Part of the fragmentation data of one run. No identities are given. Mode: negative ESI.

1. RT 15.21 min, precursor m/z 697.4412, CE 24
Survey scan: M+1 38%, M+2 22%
210.775, int 0.195
279.233, int 1.000
473.677, int 0.301
497.848, int 0.218
505.321, int 0.793

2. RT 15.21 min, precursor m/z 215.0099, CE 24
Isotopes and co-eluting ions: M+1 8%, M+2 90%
59.012, int 0.144
61.987, int 0.171
92.073, int 0.164
154.946, int 0.161
212.762, int 0.077
213.150, int 0.242
213.186, int 0.533
215.010, int 1.000

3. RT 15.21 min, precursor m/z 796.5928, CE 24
61.987, int 0.127
70.968, int 0.134
148.002, int 0.122
156.922, int 0.128
161.815, int 0.138
168.183, int 0.131
188.779, int 0.143
250.019, int 0.146
255.234, int 0.282
267.234, int 0.141
279.235, int 0.691
280.238, int 0.204
281.249, int 1.000
282.253, int 0.199
297.829, int 0.147
314.802, int 0.134
333.281, int 0.189
714.538, int 0.255

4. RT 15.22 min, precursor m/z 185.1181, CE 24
59.012, int 1.000
61.987, int 0.121
68.102, int 0.120
83.024, int 0.160
89.105, int 0.118
92.072, int 0.299
92.077, int 0.159
115.920, int 0.310
135.944, int 0.697
141.091, int 0.169
183.101, int 0.127
185.118, int 0.754

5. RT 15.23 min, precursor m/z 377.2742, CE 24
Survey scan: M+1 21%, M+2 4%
54.501, int 0.384
65.100, int 0.395
65.187, int 0.363
65.758, int 0.408
72.537, int 0.461
76.848, int 0.449
92.072, int 1.000
118.241, int 0.459
177.446, int 0.456
369.762, int 0.448

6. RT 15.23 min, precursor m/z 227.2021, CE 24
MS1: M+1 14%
52.956, int 0.047
59.012, int 0.148
61.987, int 0.064
92.072, int 0.055
92.077, int 0.069
115.920, int 0.053
227.202, int 1.000

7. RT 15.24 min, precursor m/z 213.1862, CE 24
55.940, int 0.076
59.012, int 0.157
61.987, int 0.259
80.091, int 0.103
92.076, int 0.108
95.033, int 0.080
103.017, int 0.087
168.989, int 0.123
213.186, int 1.000

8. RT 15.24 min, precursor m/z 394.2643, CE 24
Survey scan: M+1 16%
51.011, int 0.056
59.013, int 1.000
60.016, int 0.109
61.987, int 0.190
82.910, int 0.078
92.072, int 0.139
92.077, int 0.110
119.033, int 0.084
325.185, int 0.171
372.747, int 0.094

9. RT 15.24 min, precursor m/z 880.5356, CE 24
61.987, int 0.604
89.023, int 0.425
92.076, int 0.482
121.028, int 0.356
215.187, int 0.320
281.249, int 1.000
283.265, int 0.360
329.249, int 0.694
742.602, int 0.455
819.581, int 0.913
820.588, int 0.589
821.585, int 0.525

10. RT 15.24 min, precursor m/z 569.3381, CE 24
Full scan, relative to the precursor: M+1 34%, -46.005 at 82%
92.072, int 0.745
92.077, int 0.653
115.027, int 0.390
121.028, int 0.480
123.996, int 0.410
188.888, int 0.464
391.235, int 1.000
562.611, int 0.584

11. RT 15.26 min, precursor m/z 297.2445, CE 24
61.987, int 0.127
92.072, int 0.315
297.244, int 1.000

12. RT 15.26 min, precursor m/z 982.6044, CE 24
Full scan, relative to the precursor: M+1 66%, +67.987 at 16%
89.859, int 0.186
90.876, int 0.193
90.983, int 0.185
92.074, int 0.479
112.984, int 0.834
127.000, int 1.000
194.989, int 0.270
201.804, int 0.214
340.905, int 0.206
923.547, int 0.228

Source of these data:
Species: Homo sapiens
Mass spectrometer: Thermo Q Exactive Orbitrap
Preparation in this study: Cells extracted with cold methanol (2e6 cells/mL), 30 min at -20C, clarified by centrifugation. Reversed-phase UPLC HSS T3, Q Exactive Orbitrap, top10 DDA, positive and negative modes; LipidSearch.
Study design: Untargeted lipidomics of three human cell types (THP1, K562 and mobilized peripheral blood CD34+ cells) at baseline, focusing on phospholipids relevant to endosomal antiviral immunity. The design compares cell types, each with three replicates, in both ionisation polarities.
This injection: genotype: IFITM3 overexpression; material: cultured cells; strain: THP1; chromatography: Reversed phase; ACQUITY UPLC HSS T3 (150 x 2.1mm,1.8um)
Study: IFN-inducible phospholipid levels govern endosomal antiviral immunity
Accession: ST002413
